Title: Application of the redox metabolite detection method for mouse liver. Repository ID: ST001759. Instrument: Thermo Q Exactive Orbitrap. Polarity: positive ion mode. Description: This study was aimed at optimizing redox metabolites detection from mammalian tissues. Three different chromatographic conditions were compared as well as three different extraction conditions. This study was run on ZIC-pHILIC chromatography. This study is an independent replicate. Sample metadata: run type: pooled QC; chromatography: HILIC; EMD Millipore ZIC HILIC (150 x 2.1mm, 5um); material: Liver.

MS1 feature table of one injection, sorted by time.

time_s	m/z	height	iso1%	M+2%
710	733.108	1.8e5	31	23
710	669.078	1.5e5	28	52
710	484.116	1.4e5	-	-
710	755.089	1.3e5	31	-
710	749.074	9.6e4	-	-
710	263.087	6.8e4	-	-
710	231.043	5.4e4	-	-
710	249.071	5.2e4	-	-
710	619.166	4.4e4	-	-
710	256.263	3.4e4	-	-
710	182.190	3.2e4	-	-
710	421.322	3.0e4	-	-
710	146.081	2.9e4	-	-
710	177.039	2.7e4	-	-
710	166.107	2.3e4	-	-
712	308.091	1.5e5	-	-
712	259.021	8.0e4	-	-
712	116.071	3.3e4	-	-
712	123.117	2.7e4	-	-
712	793.038	2.4e4	-	-
714	556.137	1.3e5	22	-
714	241.154	4.4e4	-	-
714	277.032	3.5e4	-	-
714	232.169	3.4e4	-	-
714	226.159	3.2e4	-	-
714	703.096	3.2e4	-	-
714	691.059	2.7e4	-	-
714	278.572	2.5e4	-	-
714	244.191	2.3e4	-	-
716	142.939	1.6e5	-	-
716	260.001	4.9e4	-	-
716	262.888	4.3e4	-	-
716	218.975	4.0e4	-	-
716	684.201	2.9e4	-	-
719	164.921	1.0e5	-	-
719	299.013	5.1e4	-	-
719	363.914	4.0e4	-	-
719	186.185	2.6e4	-	-
719	244.023	2.4e4	-	-
721	444.031	1.3e5	-	-
721	505.069	9.3e4	-	-
721	250.051	9.3e4	-	-
721	309.165	5.3e4	-	-
721	188.176	4.2e4	-	-
721	416.373	3.5e4	-	-
721	297.058	3.0e4	-	-
721	102.091	2.9e4	-	-
721	283.019	2.5e4	-	-
721	612.181	2.4e4	-	-
721	141.066	2.3e4	-	-
721	394.352	2.3e4	-	-
721	201.087	2.3e4	-	-
723	376.951	5.1e4	-	-
723	466.013	4.3e4	-	-
723	424.363	3.2e4	-	-
723	173.103	3.1e4	-	-
723	127.075	3.1e4	-	-
723	280.162	2.3e4	-	-
725	220.925	5.5e4	-	-
725	304.299	3.1e4	-	-
725	185.092	2.7e4	-	-
725	214.180	2.6e4	-	-
727	680.901	3.6e4	-	-
727	425.287	3.4e4	-	-
727	312.167	3.1e4	-	-
727	584.900	3.1e4	-	-
727	262.907	3.1e4	-	-
727	316.188	2.8e4	-	-
727	146.081	2.8e4	-	-
727	107.070	2.7e4	-	-
727	125.096	2.7e4	-	-
727	251.047	2.4e4	-	-
727	362.211	2.4e4	-	-
727	244.190	2.4e4	-	-
727	188.129	2.3e4	-	-
729	284.991	2.4e5	12	-
729	142.948	2.3e5	-	-
729	499.950	2.1e5	22	-
729	259.939	1.0e5	-	-
729	322.034	8.0e4	-	-
729	304.023	6.9e4	-	-
729	398.934	6.9e4	-	-
729	476.934	6.6e4	-	-
729	458.922	6.5e4	-	-
729	361.027	5.4e4	-	-
729	301.152	4.2e4	-	-
729	327.252	3.6e4	-	-
729	457.158	3.0e4	-	-
729	173.154	2.5e4	-	-
729	155.118	2.5e4	-	-
729	174.992	2.5e4	-	-
729	220.177	2.5e4	-	-
732	363.924	1.3e5	-	-
732	483.973	1.2e5	34	21
732	679.898	1.1e5	-	-
732	345.050	1.1e5	25	20
732	278.974	9.7e4	-	-
732	640.045	7.8e4	-	-
732	628.066	7.4e4	-	-
732	663.922	5.2e4	53	-
732	338.011	5.2e4	-	-
732	480.914	5.0e4	-	-
732	477.968	4.8e4	-	-
732	322.992	3.7e4	-	-
732	621.441	3.3e4	-	-
732	442.959	3.3e4	-	-
732	322.295	3.2e4	-	-
732	650.047	3.0e4	-	-
732	178.123	2.8e4	-	-
732	82.014	2.7e4	-	-
732	135.080	2.7e4	-	-
732	662.026	2.6e4	-	-
732	450.018	2.4e4	-	-
734	464.081	2.3e5	18	-
734	296.985	1.4e5	-	-
734	606.084	1.3e5	20	-
734	486.063	7.5e4	-	-
734	578.883	6.0e4	-	-
734	179.064	3.4e4	-	-
734	384.967	2.8e4	-	-
734	508.045	2.7e4	-	-
734	139.075	2.7e4	-	-
734	900.874	2.5e4	-	-
734	252.123	2.4e4	-	-
734	172.097	2.3e4	-	-
734	138.091	2.3e4	-	-
734	169.086	2.3e4	-	-
736	375.223	8.2e4	-	-
736	685.916	6.6e4	-	-
736	148.060	3.5e4	-	-
736	188.115	3.0e4	-	-
736	535.265	2.7e4	-	-
736	145.170	2.6e4	-	-
736	277.940	2.6e4	-	-
736	180.159	2.5e4	-	-
738	74.098	3.3e4	-	-
738	253.179	3.1e4	-	-
738	292.202	3.1e4	-	-
738	147.113	3.0e4	-	-
738	382.956	2.9e4	-	-
738	166.107	2.4e4	-	-
738	472.339	2.3e4	-	-
738	244.191	2.3e4	-	-
740	302.989	6.4e4	-	-
740	709.934	5.6e4	-	-
740	261.121	4.3e4	-	-
740	498.916	4.2e4	-	-
740	350.326	2.9e4	-	-
740	521.381	2.9e4	-	-
740	758.220	2.8e4	-	-
740	186.149	2.7e4	-	-
740	375.917	2.6e4	-	-
740	482.939	2.4e4	-	-
740	226.097	2.3e4	-	-
740	225.196	2.3e4	-	-
743	318.967	1.1e5	-	-
743	384.939	4.8e4	-	-
743	383.904	4.6e4	-	-
743	301.955	4.1e4	-	-
743	526.431	3.6e4	-	-
743	493.350	3.3e4	-	-
743	828.088	3.3e4	-	-
743	295.951	3.3e4	-	-
743	142.086	3.3e4	-	-
743	169.122	3.0e4	-	-
743	357.282	3.0e4	-	-
743	278.269	2.8e4	-	-
743	214.180	2.7e4	-	-
743	265.947	2.3e4	-	-
745	342.139	1.8e5	-	-
745	364.121	1.7e5	-	-
745	283.957	1.3e5	-	-
745	162.112	1.1e5	-	-
745	710.220	7.2e4	-	-
745	505.069	6.4e4	-	-
745	203.053	4.5e4	-	-
745	349.929	3.4e4	-	-
745	343.912	3.4e4	-	-
745	448.290	3.3e4	-	-
745	166.086	3.0e4	-	-
745	90.091	2.8e4	-	-
745	137.046	2.8e4	-	-
745	627.199	2.7e4	-	-
745	232.169	2.5e4	-	-
747	488.300	2.7e4	-	-
749	174.992	2.9e4	-	-
751	139.018	1.9e5	-	-
751	123.040	1.8e5	11	15
751	256.263	3.5e4	-	-
751	74.060	2.8e4	-	-
751	101.060	2.7e4	-	-
751	90.055	2.4e4	-	-
753	150.027	3.0e4	-	-
753	183.102	2.9e4	-	-
753	117.102	2.9e4	-	-
753	292.201	2.7e4	-	-
753	141.066	2.6e4	-	-
753	163.079	2.4e4	-	-
756	342.139	1.2e5	-	-
756	306.075	6.6e4	-	-
756	186.912	5.8e4	-	-
756	239.932	3.8e4	-	-
756	177.055	3.4e4	-	-
756	684.201	3.3e4	-	-
756	297.960	3.0e4	-	-
756	142.086	2.6e4	-	-
756	197.008	2.5e4	-	-
756	362.211	2.5e4	-	-
756	327.252	2.4e4	-	-
756	465.376	2.4e4	-	-
756	125.096	2.3e4	-	-
758	133.097	1.6e5	-	-
758	164.930	1.5e5	-	-
758	217.950	6.6e4	-	-
758	274.910	3.4e4	-	-
758	177.091	3.1e4	-	-
758	242.914	2.7e4	-	-
758	155.118	2.7e4	-	-
758	186.185	2.6e4	-	-
758	211.169	2.5e4	-	-
758	424.363	2.4e4	-	-
758	164.136	2.4e4	-	-
758	280.105	2.3e4	-	-
760	164.128	1.2e5	-	-
760	218.984	5.5e4	-	-
760	435.300	4.0e4	-	-
760	444.332	3.9e4	-	-
760	180.044	3.5e4	-	-
760	222.920	3.4e4	-	-
760	232.169	3.1e4	-	-
760	139.112	2.9e4	-	-
760	340.267	2.7e4	-	-
760	332.005	2.6e4	-	-
760	260.880	2.5e4	-	-
762	611.183	3.9e4	-	-
762	116.053	3.9e4	-	-
762	416.373	3.8e4	-	-
762	229.235	2.9e4	-	-
762	448.290	2.8e4	-	-
762	380.337	2.8e4	-	-
762	535.265	2.4e4	-	-
764	140.959	2.7e4	-	-
764	170.118	2.6e4	-	-
764	168.138	2.6e4	-	-
767	421.321	3.5e4	-	-
767	415.042	3.1e4	-	-
767	308.091	2.8e4	-	-
767	322.295	2.7e4	-	-
767	266.966	2.6e4	-	-
767	358.980	2.6e4	-	-
767	222.113	2.6e4	-	-
767	120.044	2.4e4	-	-
767	758.219	2.3e4	-	-
767	244.933	2.3e4	-	-
769	98.984	4.4e4	-	-
769	147.169	3.6e4	-	-
769	312.167	3.5e4	-	-
769	123.117	3.4e4	-	-
769	120.972	3.1e4	-	-
769	287.221	2.8e4	-	-
769	154.086	2.5e4	-	-
769	109.101	2.4e4	-	-
769	237.169	2.4e4	-	-
771	612.181	2.8e4	-	-
771	236.113	2.6e4	-	-
771	274.944	2.6e4	-	-
771	148.025	2.4e4	-	-
771	240.142	2.4e4	-	-
771	408.272	2.3e4	-	-
773	177.061	1.4e5	-	-
773	217.053	8.7e4	-	-
773	70.065	6.8e4	-	-
773	122.084	4.8e4	-	-
773	710.076	4.1e4	-	-
773	206.067	3.5e4	-	-
773	253.097	3.2e4	-	-
773	195.059	3.1e4	-	-
773	357.282	3.0e4	-	-
773	252.063	3.0e4	-	-
773	198.112	2.9e4	-	-
773	317.000	2.9e4	-	-
773	198.906	2.7e4	-	-
773	235.051	2.6e4	-	-
773	226.936	2.3e4	-	-
775	155.079	1.1e5	-	-
775	132.102	6.3e4	-	-
775	168.123	3.7e4	-	-
775	211.037	3.1e4	-	-
775	709.933	3.1e4	-	-
775	394.352	3.1e4	-	-
775	212.071	3.0e4	-	-
775	220.133	3.0e4	-	-
775	244.190	2.9e4	-	-
775	173.154	2.7e4	-	-
775	464.144	2.5e4	-	-
775	512.415	2.5e4	-	-
775	166.107	2.3e4	-	-
778	140.108	6.2e4	-	-
778	113.107	3.4e4	-	-
778	214.180	3.0e4	-	-
778	444.331	2.9e4	-	-
778	238.180	2.6e4	-	-
778	107.070	2.4e4	-	-
778	183.102	2.3e4	-	-
780	121.040	4.3e4	-	-
780	131.162	4.0e4	-	-
780	340.267	3.8e4	-	-
780	138.055	3.4e4	-	-
780	203.007	3.0e4	-	-
780	225.196	3.0e4	-	-
780	684.201	2.9e4	-	-
780	138.091	2.9e4	-	-
780	135.080	2.7e4	-	-
780	304.299	2.5e4	-	-
782	90.055	3.2e4	-	-
782	101.096	3.1e4	-	-
782	180.159	2.7e4	-	-
782	253.180	2.5e4	-	-
782	139.075	2.3e4	-	-
784	141.066	2.3e4	-	-
786	220.133	3.1e4	-	-
786	364.121	2.7e4	-	-
786	172.097	2.7e4	-	-
788	218.895	3.0e4	-	-
788	535.265	2.7e4	-	-
788	708.487	2.6e4	-	-
788	327.253	2.5e4	-	-
788	332.999	2.4e4	-	-
788	102.091	2.4e4	-	-
788	153.127	2.3e4	-	-
791	156.138	3.6e4	-	-
791	178.152	3.0e4	-	-
791	226.904	2.9e4	-	-
791	197.154	2.5e4	-	-
793	164.067	1.1e5	-	-
793	74.098	4.1e4	-	-
793	238.898	3.8e4	-	-
793	149.060	3.1e4	-	-
793	125.038	2.8e4	-	-
793	465.376	2.5e4	-	-
793	280.104	2.5e4	-	-
795	101.060	2.6e4	-	-
795	158.118	2.4e4	-	-
797	137.984	5.0e4	-	-
797	82.014	3.8e4	-	-
797	111.092	3.2e4	-	-
797	260.880	3.1e4	-	-
797	214.180	3.0e4	-	-
797	188.130	3.0e4	-	-
797	253.179	2.6e4	-	-
797	185.117	2.5e4	-	-
797	220.920	2.4e4	-	-
799	357.249	1.2e5	27	-
799	189.135	1.1e5	-	-
799	144.102	9.1e4	-	-
799	369.249	4.3e4	-	-
799	570.457	3.5e4	-	-
799	174.992	3.4e4	-	-
799	147.076	3.0e4	-	-
799	185.092	2.4e4	-	-
799	172.097	2.4e4	-	-
799	195.974	2.3e4	-	-
802	179.128	3.3e4	-	-
802	150.027	2.5e4	-	-
802	178.123	2.4e4	-	-
804	139.018	1.8e5	-	-
804	468.389	2.6e4	-	-
804	198.906	2.5e4	-	-
804	424.363	2.4e4	-	-
806	203.956	5.6e4	-	-
806	274.910	3.8e4	-	-
806	226.936	3.3e4	-	-
806	240.142	2.9e4	-	-
806	521.381	2.7e4	-	-
806	287.221	2.7e4	-	-
806	351.937	2.7e4	-	-
806	113.107	2.6e4	-	-
806	340.267	2.6e4	-	-
806	225.196	2.5e4	-	-
808	155.118	2.7e4	-	-
808	327.252	2.7e4	-	-
810	312.167	2.6e4	-	-
813	120.972	4.3e4	-	-
813	233.174	3.7e4	-	-
813	242.914	3.4e4	-	-
813	138.091	2.9e4	-	-
813	122.060	2.7e4	-	-
813	125.096	2.4e4	-	-
815	444.332	3.6e4	-	-
815	416.373	3.5e4	-	-
815	147.169	3.0e4	-	-
815	166.107	2.7e4	-	-
815	219.983	2.4e4	-	-
817	294.227	3.6e4	-	-
817	415.211	2.8e4	-	-
817	178.131	2.6e4	-	-
817	139.112	2.4e4	-	-
819	157.170	7.0e4	-	-
819	226.936	2.9e4	-	-
819	130.933	2.9e4	-	-
